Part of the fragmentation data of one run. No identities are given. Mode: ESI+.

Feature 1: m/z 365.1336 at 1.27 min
| M/Z | RelativeIntensity |
| --- | --- |
| 243.0943 | 11 |
| 284.1317 | 4 |
| 310.0929 | 4 |
| 339.2016 | 7 |
| 342.1819 | 8 |
| 363.2498 | 6 |
| 365.1306 | 100 |

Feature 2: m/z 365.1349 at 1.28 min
| M/Z | RelativeIntensity |
| --- | --- |
| 78.9854 | 15 |
| 233.0814 | 100 |
| 340.2043 | 57 |
| 360.1814 | 27 |

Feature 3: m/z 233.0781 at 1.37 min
| M/Z | RelativeIntensity |
| --- | --- |
| 193.1160 | 17 |
| 233.0772 | 100 |

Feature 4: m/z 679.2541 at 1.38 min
| M/Z | RelativeIntensity |
| --- | --- |
| 217.0647 | 9 |
| 244.0904 | 8 |
| 337.0629 | 7 |
| 337.1083 | 38 |
| 338.0433 | 10 |
| 338.1113 | 19 |
| 365.1380 | 100 |
| 366.1422 | 23 |
| 469.1174 | 11 |
| 503.3040 | 7 |

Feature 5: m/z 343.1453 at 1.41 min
| M/Z | RelativeIntensity |
| --- | --- |
| 98.0958 | 19 |
| 163.0700 | 91 |
| 164.0739 | 19 |
| 183.0950 | 100 |
| 184.0932 | 5 |

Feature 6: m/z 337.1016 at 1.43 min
| M/Z | RelativeIntensity |
| --- | --- |
| 141.9839 | 2 |
| 159.1178 | 2 |
| 175.0236 | 4 |
| 181.0834 | 4 |
| 285.2755 | 2 |
| 309.0669 | 3 |
| 311.1544 | 3 |
| 337.1002 | 100 |

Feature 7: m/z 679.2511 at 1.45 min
| M/Z | RelativeIntensity |
| --- | --- |
| 163.0552 | 6 |
| 211.0700 | 6 |
| 243.1012 | 5 |
| 337.0481 | 13 |
| 337.0992 | 68 |
| 338.1101 | 7 |
| 365.0640 | 13 |
| 365.1346 | 100 |
| 365.2030 | 5 |
| 366.1341 | 9 |

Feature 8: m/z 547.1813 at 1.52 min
| M/Z | RelativeIntensity |
| --- | --- |
| 233.0712 | 34 |
| 334.3092 | 8 |
| 334.4104 | 8 |
| 337.0319 | 9 |
| 337.0613 | 30 |
| 337.1008 | 100 |
| 338.0799 | 46 |
| 338.1113 | 14 |
| 339.1022 | 4 |
| 365.1298 | 12 |

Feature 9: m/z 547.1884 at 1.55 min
| M/Z | RelativeIntensity |
| --- | --- |
| 233.0716 | 8 |
| 251.0920 | 7 |
| 266.0114 | 6 |
| 337.0391 | 11 |
| 337.1056 | 100 |
| 338.0869 | 17 |
| 339.1111 | 12 |
| 387.1141 | 6 |
| 395.1335 | 7 |
| 542.3533 | 4 |

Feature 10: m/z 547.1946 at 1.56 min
| M/Z | RelativeIntensity |
| --- | --- |
| 233.0519 | 9 |
| 233.0743 | 10 |
| 234.0854 | 14 |
| 284.1395 | 8 |
| 337.0614 | 32 |
| 337.1053 | 100 |
| 338.0924 | 15 |
| 338.1275 | 18 |
| 365.1223 | 15 |
| 545.4075 | 8 |

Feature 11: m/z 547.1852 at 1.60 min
| M/Z | RelativeIntensity |
| --- | --- |
| 160.0825 | 11 |
| 217.0807 | 13 |
| 233.0182 | 15 |
| 233.0738 | 64 |
| 233.1756 | 11 |
| 337.0950 | 100 |
| 338.1112 | 21 |
| 339.1161 | 13 |
| 364.9854 | 12 |
| 378.0174 | 12 |

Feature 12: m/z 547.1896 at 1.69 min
| M/Z | RelativeIntensity |
| --- | --- |
| 204.0824 | 13 |
| 233.0515 | 7 |
| 233.0788 | 24 |
| 234.0095 | 12 |
| 234.0739 | 7 |
| 337.0189 | 18 |
| 337.0543 | 14 |
| 337.1002 | 100 |
| 338.1019 | 27 |
| 365.1164 | 14 |

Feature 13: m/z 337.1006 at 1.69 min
| M/Z | RelativeIntensity |
| --- | --- |
| 336.7259 | 3 |
| 337.1024 | 100 |
| 337.2238 | 1 |
| 337.3252 | 1 |

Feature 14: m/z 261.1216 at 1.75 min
| M/Z | RelativeIntensity |
| --- | --- |
| 243.0705 | 100 |

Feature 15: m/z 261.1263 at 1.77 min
| M/Z | RelativeIntensity |
| --- | --- |
| 161.1370 | 100 |

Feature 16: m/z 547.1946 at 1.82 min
| M/Z | RelativeIntensity |
| --- | --- |
| 183.0917 | 10 |
| 233.0785 | 22 |
| 234.0838 | 12 |
| 336.9893 | 7 |
| 337.0450 | 17 |
| 337.1051 | 100 |
| 337.2194 | 9 |
| 338.1113 | 23 |
| 339.1143 | 8 |
| 371.0529 | 9 |

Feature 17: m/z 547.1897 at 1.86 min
| M/Z | RelativeIntensity |
| --- | --- |
| 231.0377 | 10 |
| 233.0856 | 11 |
| 233.9671 | 15 |
| 234.0384 | 8 |
| 309.1697 | 8 |
| 311.1814 | 10 |
| 337.1013 | 100 |
| 337.8629 | 6 |
| 338.1046 | 38 |
| 339.1034 | 6 |

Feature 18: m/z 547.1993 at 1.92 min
| M/Z | RelativeIntensity |
| --- | --- |
| 155.0715 | 10 |
| 232.0951 | 7 |
| 233.0794 | 26 |
| 337.0478 | 24 |
| 337.1006 | 100 |
| 338.0727 | 18 |
| 338.1100 | 10 |
| 338.1307 | 10 |
| 339.0798 | 10 |
| 413.0190 | 11 |

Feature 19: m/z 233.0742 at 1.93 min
| M/Z | RelativeIntensity |
| --- | --- |
| 233.0762 | 100 |

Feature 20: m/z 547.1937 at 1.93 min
| M/Z | RelativeIntensity |
| --- | --- |
| 233.0312 | 8 |
| 233.0821 | 33 |
| 234.0735 | 8 |
| 247.0290 | 7 |
| 337.0621 | 11 |
| 337.1023 | 100 |
| 338.0404 | 11 |
| 338.1031 | 23 |
| 339.1017 | 13 |
| 371.0830 | 7 |

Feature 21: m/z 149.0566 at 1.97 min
| M/Z | RelativeIntensity |
| --- | --- |
| 105.0105 | 11 |
| 105.0318 | 21 |
| 131.9924 | 10 |
| 149.0574 | 100 |

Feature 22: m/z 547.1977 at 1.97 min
| M/Z | RelativeIntensity |
| --- | --- |
| 233.0725 | 26 |
| 268.9574 | 7 |
| 321.1174 | 9 |
| 336.9981 | 8 |
| 337.1002 | 100 |
| 338.0151 | 7 |
| 338.0994 | 36 |
| 339.0817 | 6 |
| 339.1064 | 14 |
| 507.0400 | 6 |

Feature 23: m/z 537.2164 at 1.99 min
| M/Z | RelativeIntensity |
| --- | --- |
| 223.0930 | 4 |
| 225.1080 | 6 |
| 239.2355 | 6 |
| 311.1422 | 4 |
| 327.1393 | 4 |
| 337.0167 | 4 |
| 337.0652 | 31 |
| 337.0999 | 100 |
| 338.1070 | 19 |
| 339.1096 | 4 |

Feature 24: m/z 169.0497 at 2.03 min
| M/Z | RelativeIntensity |
| --- | --- |
| 109.0267 | 55 |
| 125.0562 | 78 |
| 141.0500 | 100 |
| 152.0752 | 64 |

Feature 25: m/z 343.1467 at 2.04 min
| M/Z | RelativeIntensity |
| --- | --- |
| 105.0314 | 19 |
| 163.0705 | 100 |
| 164.0732 | 35 |
| 177.0480 | 7 |
| 183.0502 | 4 |
| 205.1001 | 6 |
| 221.1210 | 8 |
| 283.1574 | 6 |
| 324.9402 | 4 |

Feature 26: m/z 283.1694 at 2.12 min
| M/Z | RelativeIntensity |
| --- | --- |
| 89.0559 | 100 |
| 109.0966 | 75 |
| 121.0931 | 65 |
| 125.0976 | 52 |
| 165.0048 | 59 |
| 167.1418 | 69 |
| 183.1046 | 57 |
| 185.1003 | 53 |
| 248.2446 | 69 |
| 266.2567 | 88 |

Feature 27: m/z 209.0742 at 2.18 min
| M/Z | RelativeIntensity |
| --- | --- |
| 149.0618 | 22 |
| 162.0101 | 14 |
| 176.7547 | 15 |
| 209.0743 | 100 |

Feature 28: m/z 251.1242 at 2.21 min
| M/Z | RelativeIntensity |
| --- | --- |
| 215.1127 | 9 |
| 251.1236 | 100 |

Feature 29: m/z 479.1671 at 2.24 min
| M/Z | RelativeIntensity |
| --- | --- |
| 185.0832 | 100 |
| 192.0794 | 23 |
| 194.0578 | 22 |
| 227.0869 | 50 |
| 251.0651 | 22 |
| 263.0952 | 24 |
| 281.1027 | 29 |
| 281.1478 | 20 |
| 283.1461 | 23 |
| 311.1040 | 34 |

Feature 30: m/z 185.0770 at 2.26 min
| M/Z | RelativeIntensity |
| --- | --- |
| 123.0448 | 14 |
| 125.0501 | 20 |
| 144.9986 | 15 |
| 153.0500 | 37 |
| 154.0554 | 16 |
| 167.0361 | 27 |
| 169.0440 | 32 |
| 179.9785 | 19 |
| 185.0788 | 100 |

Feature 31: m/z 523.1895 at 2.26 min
| M/Z | RelativeIntensity |
| --- | --- |
| 201.0042 | 15 |
| 203.0354 | 18 |
| 337.0334 | 14 |
| 337.0959 | 100 |
| 338.1087 | 32 |
| 339.0865 | 15 |
| 365.1374 | 15 |
| 480.4917 | 16 |
| 507.2868 | 13 |
| 518.9885 | 17 |

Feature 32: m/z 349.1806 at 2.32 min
| M/Z | RelativeIntensity |
| --- | --- |
| 225.7441 | 37 |
| 226.0623 | 57 |
| 283.0692 | 51 |
| 283.1035 | 100 |
| 303.0978 | 19 |
| 327.1396 | 49 |

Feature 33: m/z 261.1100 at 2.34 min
| M/Z | RelativeIntensity |
| --- | --- |
| 97.0572 | 11 |
| 199.0576 | 11 |
| 206.1436 | 9 |
| 220.9985 | 12 |
| 243.0909 | 15 |
| 261.1063 | 100 |

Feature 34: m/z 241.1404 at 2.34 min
| M/Z | RelativeIntensity |
| --- | --- |
| 95.0803 | 13 |
| 143.0947 | 13 |
| 163.0837 | 14 |
| 189.0817 | 4 |
| 201.1642 | 14 |
| 201.1915 | 10 |
| 217.0701 | 10 |
| 241.1399 | 100 |

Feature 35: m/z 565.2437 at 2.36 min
| M/Z | RelativeIntensity |
| --- | --- |
| 167.0561 | 8 |
| 251.0241 | 7 |
| 251.0609 | 12 |
| 251.1243 | 100 |
| 252.1173 | 21 |
| 253.1009 | 7 |
| 253.1350 | 14 |
| 262.1172 | 8 |
| 337.1074 | 49 |
| 365.1295 | 14 |

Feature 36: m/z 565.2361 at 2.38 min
| M/Z | RelativeIntensity |
| --- | --- |
| 181.0461 | 34 |
| 231.0487 | 19 |
| 251.1154 | 100 |
| 252.1233 | 18 |
| 278.1584 | 25 |
| 301.1389 | 18 |
| 337.0999 | 52 |
| 338.1059 | 49 |
| 365.1387 | 25 |
| 381.0385 | 19 |

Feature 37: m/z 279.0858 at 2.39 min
| M/Z | RelativeIntensity |
| --- | --- |
| 108.0417 | 13 |
| 138.0667 | 10 |
| 156.0058 | 19 |
| 159.0781 | 10 |
| 185.9956 | 12 |
| 187.1009 | 11 |
| 204.0473 | 21 |
| 219.0930 | 15 |
| 261.1100 | 8 |
| 279.0898 | 100 |

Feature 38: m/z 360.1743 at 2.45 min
| M/Z | RelativeIntensity |
| --- | --- |
| 105.0322 | 16 |
| 123.1178 | 11 |
| 163.0734 | 100 |
| 164.0391 | 9 |
| 164.0803 | 32 |
| 189.1109 | 9 |
| 195.0946 | 7 |
| 301.0919 | 12 |
| 313.0621 | 6 |
| 343.0926 | 9 |

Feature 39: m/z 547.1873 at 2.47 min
| M/Z | RelativeIntensity |
| --- | --- |
| 149.0200 | 5 |
| 163.0745 | 6 |
| 233.0725 | 17 |
| 249.1098 | 5 |
| 265.1296 | 7 |
| 337.1010 | 100 |
| 337.1440 | 6 |
| 338.0432 | 6 |
| 338.1038 | 18 |
| 503.3110 | 5 |

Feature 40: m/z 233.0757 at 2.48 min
| M/Z | RelativeIntensity |
| --- | --- |
| 91.0543 | 9 |
| 179.0696 | 10 |
| 233.0744 | 100 |

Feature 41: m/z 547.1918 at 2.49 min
| M/Z | RelativeIntensity |
| --- | --- |
| 231.0990 | 6 |
| 233.0654 | 8 |
| 284.1609 | 7 |
| 288.1793 | 5 |
| 323.0298 | 5 |
| 337.1005 | 100 |
| 338.1206 | 16 |
| 365.1280 | 10 |
| 429.0962 | 5 |
| 499.0863 | 5 |

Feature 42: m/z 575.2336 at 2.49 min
| M/Z | RelativeIntensity |
| --- | --- |
| 229.0249 | 17 |
| 261.0945 | 29 |
| 261.1165 | 29 |
| 265.1031 | 13 |
| 337.1054 | 46 |
| 338.1116 | 23 |
| 365.0886 | 17 |
| 365.1370 | 100 |
| 366.1662 | 19 |
| 367.1440 | 12 |

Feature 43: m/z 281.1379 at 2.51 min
| M/Z | RelativeIntensity |
| --- | --- |
| 123.1033 | 31 |
| 179.1370 | 46 |
| 187.0987 | 23 |
| 205.0251 | 28 |
| 233.0252 | 29 |
| 247.1187 | 23 |
| 247.2232 | 23 |
| 263.1275 | 33 |
| 265.1429 | 100 |
| 279.0988 | 38 |

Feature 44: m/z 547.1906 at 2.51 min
| M/Z | RelativeIntensity |
| --- | --- |
| 110.8528 | 4 |
| 180.8026 | 4 |
| 227.1202 | 4 |
| 232.9262 | 4 |
| 233.0450 | 6 |
| 233.0745 | 16 |
| 315.0913 | 4 |
| 323.0928 | 4 |
| 337.1003 | 100 |
| 338.1052 | 16 |

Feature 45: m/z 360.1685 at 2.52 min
| M/Z | RelativeIntensity |
| --- | --- |
| 106.0029 | 13 |
| 163.0497 | 10 |
| 163.0748 | 100 |
| 164.0703 | 11 |
| 235.1843 | 14 |
| 241.0713 | 9 |
| 241.0953 | 12 |
| 291.1614 | 10 |
| 293.1061 | 13 |
| 317.1003 | 12 |

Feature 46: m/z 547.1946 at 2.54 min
| M/Z | RelativeIntensity |
| --- | --- |
| 181.0915 | 6 |
| 220.0054 | 5 |
| 225.0762 | 5 |
| 233.0698 | 19 |
| 235.0599 | 6 |
| 337.0255 | 8 |
| 337.1011 | 100 |
| 338.0752 | 10 |
| 338.1103 | 19 |
| 399.1048 | 7 |

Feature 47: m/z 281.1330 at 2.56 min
| M/Z | RelativeIntensity |
| --- | --- |
| 109.0591 | 65 |
| 165.1216 | 46 |
| 169.1098 | 64 |
| 179.1116 | 53 |
| 247.2319 | 63 |
| 262.1682 | 53 |
| 265.1390 | 77 |
| 279.0847 | 100 |
| 279.1693 | 43 |
| 279.2368 | 41 |

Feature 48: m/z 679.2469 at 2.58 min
| M/Z | RelativeIntensity |
| --- | --- |
| 204.0670 | 4 |
| 243.1005 | 6 |
| 337.1014 | 67 |
| 338.1024 | 10 |
| 339.1674 | 3 |
| 342.2386 | 3 |
| 365.0589 | 5 |
| 365.1340 | 100 |
| 366.1324 | 19 |
| 366.8169 | 3 |

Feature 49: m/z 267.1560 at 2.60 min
| M/Z | RelativeIntensity |
| --- | --- |
| 105.1365 | 100 |
| 191.0592 | 61 |
| 191.0877 | 83 |
| 231.1239 | 62 |
| 233.1034 | 85 |
| 249.1225 | 90 |

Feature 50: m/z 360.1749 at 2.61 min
| M/Z | RelativeIntensity |
| --- | --- |
| 155.1033 | 10 |
| 163.0759 | 100 |
| 164.0630 | 16 |
| 164.0810 | 13 |
| 166.0762 | 15 |
| 193.0945 | 14 |
| 201.1141 | 12 |
| 291.1076 | 10 |
| 343.0469 | 11 |
| 358.2229 | 22 |

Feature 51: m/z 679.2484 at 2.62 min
| M/Z | RelativeIntensity |
| --- | --- |
| 249.0498 | 3 |
| 294.0960 | 3 |
| 337.1026 | 41 |
| 338.1028 | 14 |
| 339.1169 | 3 |
| 365.1345 | 100 |
| 366.0493 | 4 |
| 366.1336 | 15 |
| 367.1619 | 4 |
| 368.0813 | 3 |

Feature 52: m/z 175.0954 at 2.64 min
| M/Z | RelativeIntensity |
| --- | --- |
| 84.0815 | 8 |
| 111.0630 | 11 |
| 111.0835 | 7 |
| 129.0896 | 8 |
| 130.0936 | 8 |
| 157.0887 | 13 |
| 159.0974 | 11 |
| 175.0957 | 100 |

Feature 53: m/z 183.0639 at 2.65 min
| M/Z | RelativeIntensity |
| --- | --- |
| 95.0394 | 74 |
| 97.9609 | 100 |
| 123.0440 | 62 |
| 141.9599 | 37 |
| 155.0523 | 51 |
| 155.0672 | 61 |
| 156.0660 | 42 |
| 159.9590 | 76 |

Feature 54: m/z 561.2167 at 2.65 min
| M/Z | RelativeIntensity |
| --- | --- |
| 163.0766 | 38 |
| 215.0661 | 42 |
| 231.0529 | 77 |
| 337.0599 | 77 |
| 337.0950 | 66 |
| 351.0078 | 39 |
| 387.1145 | 91 |
| 387.1342 | 100 |
| 527.1655 | 45 |
| 559.1191 | 43 |

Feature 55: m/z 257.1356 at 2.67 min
| M/Z | RelativeIntensity |
| --- | --- |
| 163.0803 | 13 |
| 205.0428 | 16 |
| 211.1339 | 12 |
| 239.0916 | 9 |
| 247.0387 | 13 |
| 257.1372 | 100 |

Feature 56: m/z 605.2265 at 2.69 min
| M/Z | RelativeIntensity |
| --- | --- |
| 163.0726 | 26 |
| 249.1084 | 57 |
| 270.1414 | 29 |
| 293.1317 | 41 |
| 295.1100 | 35 |
| 337.0940 | 53 |
| 365.1330 | 100 |
| 443.1665 | 24 |
| 485.2510 | 35 |
| 498.1404 | 24 |

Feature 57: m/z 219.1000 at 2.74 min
| M/Z | RelativeIntensity |
| --- | --- |
| 140.0711 | 15 |
| 145.0629 | 14 |
| 155.0879 | 13 |
| 159.0425 | 12 |
| 174.0654 | 11 |
| 189.0769 | 11 |
| 201.0100 | 11 |
| 201.0941 | 13 |
| 207.1589 | 21 |
| 219.0973 | 100 |

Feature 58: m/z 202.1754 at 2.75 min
| M/Z | RelativeIntensity |
| --- | --- |
| 87.0355 | 48 |
| 115.0779 | 40 |
| 143.0818 | 54 |
| 143.1104 | 80 |
| 183.1377 | 9 |
| 202.1740 | 100 |

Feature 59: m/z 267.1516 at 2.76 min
| M/Z | RelativeIntensity |
| --- | --- |
| 139.0788 | 12 |
| 159.0801 | 14 |
| 161.0538 | 9 |
| 167.0999 | 9 |
| 200.0823 | 10 |
| 215.1063 | 14 |
| 231.1035 | 14 |
| 249.0616 | 8 |
| 249.1101 | 7 |
| 267.1531 | 100 |

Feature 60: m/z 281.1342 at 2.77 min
| M/Z | RelativeIntensity |
| --- | --- |
| 97.1014 | 14 |
| 105.0230 | 14 |
| 123.0421 | 25 |
| 139.0407 | 18 |
| 149.1078 | 14 |
| 207.0926 | 11 |
| 216.0649 | 14 |
| 247.1260 | 13 |
| 265.2160 | 15 |
| 281.1346 | 100 |

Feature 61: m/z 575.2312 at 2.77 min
| M/Z | RelativeIntensity |
| --- | --- |
| 261.1017 | 13 |
| 265.1471 | 15 |
| 267.1194 | 14 |
| 337.0612 | 31 |
| 337.1105 | 45 |
| 365.1361 | 100 |
| 366.1281 | 16 |
| 366.9957 | 12 |
| 367.1204 | 12 |
| 573.1972 | 13 |

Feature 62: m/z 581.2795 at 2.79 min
| M/Z | RelativeIntensity |
| --- | --- |
| 265.1065 | 16 |
| 265.1479 | 19 |
| 266.1011 | 8 |
| 267.1530 | 100 |
| 268.1285 | 10 |
| 268.1553 | 19 |
| 337.1014 | 88 |
| 338.1040 | 10 |
| 403.1408 | 8 |
| 579.1957 | 11 |

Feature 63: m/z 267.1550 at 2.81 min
| M/Z | RelativeIntensity |
| --- | --- |
| 121.0989 | 8 |
| 141.0612 | 12 |
| 141.0919 | 19 |
| 171.0831 | 7 |
| 183.1351 | 8 |
| 231.1286 | 8 |
| 249.0721 | 7 |
| 249.1042 | 41 |
| 250.1144 | 9 |
| 267.1532 | 100 |

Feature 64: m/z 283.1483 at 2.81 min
| M/Z | RelativeIntensity |
| --- | --- |
| 95.0857 | 38 |
| 123.0340 | 59 |
| 153.1176 | 45 |
| 155.0976 | 52 |
| 176.8385 | 46 |
| 181.1622 | 36 |
| 241.2101 | 36 |
| 247.2413 | 44 |
| 265.2382 | 100 |
| 281.1064 | 60 |

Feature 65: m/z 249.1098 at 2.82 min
| M/Z | RelativeIntensity |
| --- | --- |
| 144.0550 | 14 |
| 159.0836 | 9 |
| 170.0636 | 17 |
| 195.1310 | 9 |
| 203.0602 | 9 |
| 204.0793 | 13 |
| 212.1115 | 14 |
| 231.1229 | 10 |
| 233.0699 | 11 |
| 249.1067 | 100 |

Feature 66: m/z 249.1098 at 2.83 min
| M/Z | RelativeIntensity |
| --- | --- |
| 151.1074 | 10 |
| 161.0867 | 12 |
| 171.0853 | 19 |
| 173.1004 | 13 |
| 187.0470 | 9 |
| 192.0714 | 11 |
| 202.0660 | 14 |
| 215.1114 | 11 |
| 240.9998 | 9 |
| 249.1071 | 100 |

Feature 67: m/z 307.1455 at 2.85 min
| M/Z | RelativeIntensity |
| --- | --- |
| 159.0667 | 63 |
| 175.1338 | 49 |
| 179.0757 | 44 |
| 184.9785 | 56 |
| 217.0170 | 73 |
| 256.0448 | 52 |
| 266.1370 | 55 |
| 276.0747 | 100 |
| 285.0626 | 45 |
| 305.1033 | 57 |

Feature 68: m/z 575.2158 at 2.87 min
| M/Z | RelativeIntensity |
| --- | --- |
| 149.0589 | 36 |
| 221.1066 | 22 |
| 261.1109 | 67 |
| 337.0420 | 29 |
| 337.0983 | 69 |
| 338.0828 | 37 |
| 365.1353 | 100 |
| 366.1362 | 58 |
| 367.1423 | 21 |
| 575.2076 | 76 |

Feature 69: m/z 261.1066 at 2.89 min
| M/Z | RelativeIntensity |
| --- | --- |
| 100.0437 | 54 |
| 109.1040 | 85 |
| 125.0897 | 71 |
| 173.1096 | 47 |
| 227.1139 | 55 |
| 227.1336 | 49 |
| 227.1636 | 55 |
| 245.0930 | 49 |
| 245.1183 | 100 |
| 245.1380 | 71 |

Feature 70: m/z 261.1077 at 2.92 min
| M/Z | RelativeIntensity |
| --- | --- |
| 99.0832 | 14 |
| 127.1138 | 15 |
| 133.0847 | 15 |
| 143.1028 | 25 |
| 167.8292 | 18 |
| 169.0669 | 18 |
| 189.1063 | 24 |
| 209.1532 | 25 |
| 227.1189 | 22 |
| 227.1631 | 100 |

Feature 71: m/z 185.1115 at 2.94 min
| M/Z | RelativeIntensity |
| --- | --- |
| 100.0360 | 6 |
| 139.0564 | 15 |
| 163.1186 | 8 |
| 170.1101 | 12 |
| 185.1110 | 100 |

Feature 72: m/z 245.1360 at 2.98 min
| M/Z | RelativeIntensity |
| --- | --- |
| 97.0946 | 3 |
| 125.0915 | 4 |
| 189.1102 | 17 |
| 190.1070 | 5 |
| 193.0886 | 3 |
| 209.1135 | 2 |
| 227.0861 | 5 |
| 227.1244 | 22 |
| 228.1272 | 5 |
| 245.1338 | 100 |

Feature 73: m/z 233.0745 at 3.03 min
| M/Z | RelativeIntensity |
| --- | --- |
| 133.1019 | 6 |
| 161.1020 | 4 |
| 179.1060 | 9 |
| 180.1143 | 5 |
| 197.1166 | 9 |
| 209.0408 | 4 |
| 215.1059 | 4 |
| 215.1208 | 6 |
| 231.0683 | 4 |
| 233.0747 | 100 |

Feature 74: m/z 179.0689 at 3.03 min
| M/Z | RelativeIntensity |
| --- | --- |
| 91.0513 | 23 |
| 105.0555 | 16 |
| 135.0443 | 21 |
| 135.0796 | 17 |
| 147.0499 | 12 |
| 148.0538 | 20 |
| 151.1095 | 6 |
| 161.0626 | 44 |
| 162.9509 | 18 |
| 179.0661 | 100 |

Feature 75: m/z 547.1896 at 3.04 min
| M/Z | RelativeIntensity |
| --- | --- |
| 175.0374 | 4 |
| 233.0745 | 16 |
| 247.1385 | 4 |
| 273.0916 | 5 |
| 307.1498 | 5 |
| 337.1001 | 100 |
| 338.1096 | 22 |
| 339.1094 | 5 |
| 427.1440 | 4 |
| 545.1309 | 5 |

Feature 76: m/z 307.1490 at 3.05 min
| M/Z | RelativeIntensity |
| --- | --- |
| 99.0370 | 7 |
| 127.0394 | 6 |
| 129.0543 | 7 |
| 165.0842 | 6 |
| 195.1716 | 5 |
| 227.1213 | 5 |
| 233.1140 | 4 |
| 289.1003 | 5 |
| 297.1490 | 6 |
| 307.1470 | 100 |

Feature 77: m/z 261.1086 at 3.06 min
| M/Z | RelativeIntensity |
| --- | --- |
| 163.1532 | 13 |
| 169.0996 | 24 |
| 212.1122 | 12 |
| 215.0189 | 4 |
| 225.1496 | 27 |
| 228.1416 | 18 |
| 230.0706 | 7 |
| 237.9903 | 23 |
| 261.1065 | 100 |

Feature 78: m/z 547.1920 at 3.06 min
| M/Z | RelativeIntensity |
| --- | --- |
| 155.1122 | 5 |
| 178.1193 | 5 |
| 233.0406 | 9 |
| 233.0718 | 30 |
| 234.0609 | 5 |
| 234.0842 | 7 |
| 251.0771 | 5 |
| 266.1402 | 5 |
| 337.0980 | 100 |
| 338.1003 | 29 |

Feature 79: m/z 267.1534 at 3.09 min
| M/Z | RelativeIntensity |
| --- | --- |
| 107.0839 | 7 |
| 139.1162 | 8 |
| 164.9806 | 7 |
| 179.0615 | 6 |
| 209.1115 | 8 |
| 245.0613 | 6 |
| 263.0681 | 14 |
| 263.0860 | 12 |
| 265.1395 | 9 |
| 267.1571 | 100 |

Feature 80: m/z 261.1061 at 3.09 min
| M/Z | RelativeIntensity |
| --- | --- |
| 75.8896 | 11 |
| 95.0821 | 14 |
| 138.0970 | 11 |
| 172.1111 | 12 |
| 173.0434 | 13 |
| 183.1306 | 11 |
| 187.1407 | 14 |
| 225.1454 | 49 |
| 227.1364 | 11 |
| 261.1052 | 100 |

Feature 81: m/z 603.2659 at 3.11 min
| M/Z | RelativeIntensity |
| --- | --- |
| 227.0536 | 15 |
| 245.0626 | 24 |
| 261.1003 | 10 |
| 263.0707 | 23 |
| 307.1494 | 10 |
| 365.1342 | 18 |
| 366.1263 | 10 |
| 415.1607 | 100 |
| 416.1269 | 13 |
| 416.1695 | 20 |

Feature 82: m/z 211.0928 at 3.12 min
| M/Z | RelativeIntensity |
| --- | --- |
| 98.9881 | 7 |
| 105.0325 | 28 |
| 123.0389 | 5 |
| 127.0730 | 7 |
| 149.0585 | 45 |
| 150.0491 | 6 |
| 175.0864 | 5 |
| 183.1038 | 5 |
| 193.1356 | 4 |
| 211.0919 | 100 |

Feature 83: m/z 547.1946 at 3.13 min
| M/Z | RelativeIntensity |
| --- | --- |
| 83.0370 | 5 |
| 233.0753 | 17 |
| 265.1292 | 8 |
| 277.1069 | 5 |
| 279.1346 | 5 |
| 307.1298 | 5 |
| 307.1548 | 11 |
| 337.0369 | 6 |
| 337.1016 | 100 |
| 338.0818 | 19 |

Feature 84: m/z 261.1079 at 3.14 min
| M/Z | RelativeIntensity |
| --- | --- |
| 171.0959 | 10 |
| 179.1290 | 7 |
| 183.1385 | 9 |
| 200.1377 | 7 |
| 225.1250 | 7 |
| 243.0390 | 7 |
| 244.1278 | 11 |
| 245.1096 | 7 |
| 259.0852 | 11 |
| 261.1061 | 100 |

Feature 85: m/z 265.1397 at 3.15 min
| M/Z | RelativeIntensity |
| --- | --- |
| 149.1004 | 4 |
| 159.0752 | 4 |
| 177.0755 | 3 |
| 205.0759 | 5 |
| 209.1208 | 3 |
| 217.0743 | 4 |
| 241.0493 | 4 |
| 249.0952 | 8 |
| 249.1463 | 6 |
| 265.1387 | 100 |

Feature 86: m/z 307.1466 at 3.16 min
| M/Z | RelativeIntensity |
| --- | --- |
| 99.0486 | 78 |
| 109.0969 | 88 |
| 121.1010 | 78 |
| 149.0635 | 73 |
| 163.0623 | 87 |
| 209.1223 | 92 |
| 214.1274 | 100 |
| 263.1501 | 75 |
| 263.1625 | 91 |
| 291.1372 | 90 |

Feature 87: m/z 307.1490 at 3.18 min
| M/Z | RelativeIntensity |
| --- | --- |
| 136.0736 | 5 |
| 155.0860 | 5 |
| 169.0786 | 6 |
| 177.0415 | 5 |
| 193.0521 | 9 |
| 243.1510 | 5 |
| 289.0941 | 5 |
| 301.0973 | 7 |
| 305.1617 | 5 |
| 307.1516 | 100 |

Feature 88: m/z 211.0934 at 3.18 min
| M/Z | RelativeIntensity |
| --- | --- |
| 99.0442 | 13 |
| 105.0341 | 31 |
| 105.0620 | 17 |
| 143.9802 | 17 |
| 149.0569 | 100 |
| 164.0850 | 13 |
| 175.1187 | 15 |

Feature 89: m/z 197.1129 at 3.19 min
| M/Z | RelativeIntensity |
| --- | --- |
| 178.9904 | 80 |
| 179.0407 | 100 |
| 179.1305 | 20 |

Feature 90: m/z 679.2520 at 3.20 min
| M/Z | RelativeIntensity |
| --- | --- |
| 277.9749 | 2 |
| 335.1444 | 3 |
| 337.0548 | 9 |
| 337.1028 | 53 |
| 338.1047 | 12 |
| 339.1158 | 3 |
| 351.1799 | 3 |
| 365.1336 | 100 |
| 366.1367 | 21 |
| 367.1395 | 3 |

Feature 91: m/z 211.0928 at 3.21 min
| M/Z | RelativeIntensity |
| --- | --- |
| 105.0299 | 30 |
| 123.0448 | 19 |
| 149.0610 | 100 |
| 150.0632 | 40 |
| 153.0954 | 20 |
| 168.1389 | 17 |
| 176.9787 | 10 |
| 181.1729 | 24 |
| 194.1236 | 20 |
| 211.0934 | 98 |

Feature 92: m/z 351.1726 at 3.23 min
| M/Z | RelativeIntensity |
| --- | --- |
| 163.0712 | 78 |
| 164.0809 | 100 |
| 165.0524 | 85 |
| 200.0801 | 81 |
| 251.1679 | 78 |
| 295.1194 | 81 |
| 297.1846 | 99 |
| 304.2709 | 85 |
| 307.1156 | 81 |
| 349.1498 | 88 |

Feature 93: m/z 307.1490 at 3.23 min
| M/Z | RelativeIntensity |
| --- | --- |
| 163.0448 | 14 |
| 177.0945 | 17 |
| 178.9813 | 12 |
| 205.0862 | 16 |
| 231.1466 | 14 |
| 246.0953 | 11 |
| 263.0754 | 13 |
| 305.1209 | 21 |
| 305.2391 | 17 |
| 307.1515 | 100 |

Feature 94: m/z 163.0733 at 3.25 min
| M/Z | RelativeIntensity |
| --- | --- |
| 100.9936 | 10 |
| 105.0281 | 10 |
| 163.0714 | 100 |

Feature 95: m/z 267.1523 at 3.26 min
| M/Z | RelativeIntensity |
| --- | --- |
| 149.0314 | 21 |
| 159.0442 | 14 |
| 171.1214 | 12 |
| 193.0423 | 15 |
| 209.1142 | 16 |
| 233.1579 | 13 |
| 233.1935 | 15 |
| 236.1356 | 15 |
| 265.1393 | 11 |
| 267.1551 | 100 |

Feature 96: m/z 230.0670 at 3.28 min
| M/Z | RelativeIntensity |
| --- | --- |
| 105.0323 | 100 |
| 149.0564 | 33 |
| 150.0633 | 32 |
| 160.9897 | 38 |
| 178.9998 | 18 |
| 197.0072 | 37 |
| 207.0482 | 16 |
| 212.0961 | 17 |
| 215.0191 | 64 |
| 230.0669 | 40 |

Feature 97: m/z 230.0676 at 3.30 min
| M/Z | RelativeIntensity |
| --- | --- |
| 85.0654 | 32 |
| 105.0277 | 100 |
| 147.9709 | 33 |
| 149.0210 | 36 |
| 149.0596 | 54 |
| 197.0132 | 47 |
| 200.9794 | 30 |
| 212.0866 | 43 |
| 215.0215 | 83 |
| 230.0689 | 62 |

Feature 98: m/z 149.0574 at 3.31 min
| M/Z | RelativeIntensity |
| --- | --- |
| 105.0332 | 22 |
| 149.0592 | 100 |

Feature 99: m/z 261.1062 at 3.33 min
| M/Z | RelativeIntensity |
| --- | --- |
| 105.0330 | 17 |
| 187.1274 | 21 |
| 191.0362 | 16 |
| 203.1230 | 18 |
| 211.0468 | 14 |
| 214.1793 | 14 |
| 221.0905 | 28 |
| 227.0839 | 15 |
| 227.1273 | 100 |
| 242.1338 | 19 |

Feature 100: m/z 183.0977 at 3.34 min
| M/Z | RelativeIntensity |
| --- | --- |
| 95.0365 | 11 |
| 97.0944 | 12 |
| 123.1165 | 6 |
| 136.0865 | 9 |
| 155.0543 | 9 |
| 159.9691 | 20 |
| 177.9544 | 8 |
| 183.0979 | 100 |

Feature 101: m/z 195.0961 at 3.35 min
| M/Z | RelativeIntensity |
| --- | --- |
| 105.0321 | 5 |
| 107.0907 | 8 |
| 151.0956 | 8 |
| 177.1218 | 8 |
| 195.0993 | 100 |

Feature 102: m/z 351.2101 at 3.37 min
| M/Z | RelativeIntensity |
| --- | --- |
| 150.0688 | 12 |
| 175.0744 | 14 |
| 235.1166 | 11 |
| 275.1237 | 10 |
| 293.1373 | 14 |
| 294.0420 | 10 |
| 333.1150 | 12 |
| 333.1897 | 11 |
| 349.1572 | 35 |
| 351.2133 | 100 |

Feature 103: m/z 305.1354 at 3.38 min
| M/Z | RelativeIntensity |
| --- | --- |
| 141.0703 | 97 |
| 180.0255 | 69 |
| 190.0589 | 97 |
| 201.1102 | 69 |
| 207.0724 | 63 |
| 209.1550 | 100 |
| 245.1451 | 86 |
| 269.1217 | 94 |
| 269.1448 | 92 |
| 281.0244 | 96 |

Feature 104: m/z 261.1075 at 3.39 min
| M/Z | RelativeIntensity |
| --- | --- |
| 123.0168 | 64 |
| 123.0765 | 83 |
| 124.0771 | 64 |
| 145.0212 | 37 |
| 154.9916 | 100 |
| 187.1333 | 53 |
| 225.1147 | 47 |
| 226.1390 | 59 |
| 236.9962 | 45 |

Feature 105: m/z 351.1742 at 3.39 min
| M/Z | RelativeIntensity |
| --- | --- |
| 85.0669 | 22 |
| 125.0879 | 20 |
| 153.0947 | 21 |
| 216.9604 | 23 |
| 234.0919 | 18 |
| 235.0823 | 78 |
| 236.1067 | 19 |
| 349.0927 | 25 |
| 349.1722 | 21 |
| 351.1784 | 100 |

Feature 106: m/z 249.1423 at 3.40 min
| M/Z | RelativeIntensity |
| --- | --- |
| 112.9900 | 10 |
| 165.0942 | 7 |
| 175.1154 | 8 |
| 215.0276 | 11 |
| 231.1486 | 7 |
| 233.1138 | 9 |
| 245.1094 | 5 |
| 249.1456 | 100 |

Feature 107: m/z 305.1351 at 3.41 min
| M/Z | RelativeIntensity |
| --- | --- |
| 125.1006 | 91 |
| 146.0833 | 84 |
| 159.1114 | 57 |
| 216.9001 | 67 |
| 252.2035 | 69 |
| 254.0483 | 59 |
| 288.0210 | 80 |
| 289.2689 | 100 |
| 303.1137 | 69 |
| 303.1766 | 80 |

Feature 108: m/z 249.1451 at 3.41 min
| M/Z | RelativeIntensity |
| --- | --- |
| 94.0750 | 23 |
| 97.0644 | 100 |
| 99.0414 | 92 |
| 101.0121 | 56 |
| 170.0693 | 77 |
| 203.1163 | 99 |
| 211.0564 | 71 |
| 226.9565 | 61 |
| 247.0639 | 74 |

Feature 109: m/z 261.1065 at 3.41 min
| M/Z | RelativeIntensity |
| --- | --- |
| 118.0607 | 11 |
| 144.1085 | 20 |
| 163.1048 | 10 |
| 165.1145 | 7 |
| 173.0459 | 7 |
| 187.1320 | 7 |
| 197.0281 | 8 |
| 219.0453 | 7 |
| 225.0451 | 6 |
| 261.1050 | 100 |

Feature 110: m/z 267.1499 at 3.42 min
| M/Z | RelativeIntensity |
| --- | --- |
| 95.0787 | 17 |
| 111.0373 | 12 |
| 149.0521 | 14 |
| 157.0468 | 11 |
| 159.0921 | 14 |
| 160.9878 | 15 |
| 189.1147 | 13 |
| 238.1144 | 15 |
| 265.1241 | 14 |
| 267.1513 | 100 |

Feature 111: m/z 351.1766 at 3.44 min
| M/Z | RelativeIntensity |
| --- | --- |
| 133.0717 | 23 |
| 217.1445 | 19 |
| 222.1066 | 31 |
| 237.1158 | 16 |
| 273.1457 | 19 |
| 279.0388 | 19 |
| 333.0618 | 18 |
| 333.2076 | 24 |
| 349.1870 | 29 |
| 351.1771 | 100 |

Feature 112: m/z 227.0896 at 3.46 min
| M/Z | RelativeIntensity |
| --- | --- |
| 121.0253 | 51 |
| 127.0778 | 100 |
| 127.1153 | 37 |
| 149.0552 | 54 |
| 149.1367 | 33 |
| 165.0534 | 63 |
| 209.1136 | 59 |
| 209.1512 | 66 |
| 209.9818 | 31 |
| 215.0876 | 40 |

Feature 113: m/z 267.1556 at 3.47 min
| M/Z | RelativeIntensity |
| --- | --- |
| 105.0374 | 18 |
| 133.0617 | 15 |
| 179.0632 | 18 |
| 207.1335 | 6 |
| 231.0845 | 13 |
| 249.1548 | 13 |
| 251.2018 | 14 |
| 263.0882 | 13 |
| 267.1530 | 100 |

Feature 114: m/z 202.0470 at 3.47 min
| M/Z | RelativeIntensity |
| --- | --- |
| 99.0762 | 14 |
| 146.0776 | 9 |
| 184.1619 | 18 |
| 197.0009 | 17 |
| 202.0454 | 100 |

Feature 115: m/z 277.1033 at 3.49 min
| M/Z | RelativeIntensity |
| --- | --- |
| 105.0290 | 11 |
| 139.0968 | 17 |
| 191.0871 | 20 |
| 249.0419 | 12 |
| 256.0937 | 5 |
| 260.1073 | 11 |
| 265.1493 | 5 |
| 269.1097 | 15 |
| 277.1006 | 100 |

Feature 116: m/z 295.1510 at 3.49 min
| M/Z | RelativeIntensity |
| --- | --- |
| 124.1173 | 51 |
| 135.1206 | 100 |
| 145.1010 | 56 |
| 169.1148 | 74 |
| 175.0481 | 77 |
| 185.8669 | 49 |
| 209.1035 | 70 |
| 238.0587 | 91 |
| 267.0431 | 60 |
| 289.0542 | 53 |

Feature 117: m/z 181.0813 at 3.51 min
| M/Z | RelativeIntensity |
| --- | --- |
| 105.0358 | 48 |
| 106.0421 | 21 |
| 121.0321 | 16 |
| 123.0446 | 100 |
| 123.0809 | 14 |
| 124.0522 | 17 |
| 142.0248 | 10 |
| 163.0771 | 22 |
| 165.0665 | 15 |
| 181.0807 | 42 |

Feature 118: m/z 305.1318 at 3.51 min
| M/Z | RelativeIntensity |
| --- | --- |
| 167.1052 | 14 |
| 177.1160 | 12 |
| 185.0970 | 18 |
| 215.0227 | 14 |
| 243.1178 | 12 |
| 250.1261 | 12 |
| 266.1644 | 12 |
| 269.1354 | 13 |
| 270.1133 | 12 |
| 305.1295 | 100 |

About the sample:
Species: Homo sapiens
Instrument: maXis
Preparation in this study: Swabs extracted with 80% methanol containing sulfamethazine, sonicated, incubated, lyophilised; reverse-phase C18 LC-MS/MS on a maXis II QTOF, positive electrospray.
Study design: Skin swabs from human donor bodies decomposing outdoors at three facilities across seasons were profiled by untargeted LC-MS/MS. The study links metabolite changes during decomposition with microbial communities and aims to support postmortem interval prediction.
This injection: method: reverse phase C18, positive ESI, maXis II; clinical group: deceased; material: skin swab; extract: 80% methanol; treatment: decomposition of donor body outdoors
Data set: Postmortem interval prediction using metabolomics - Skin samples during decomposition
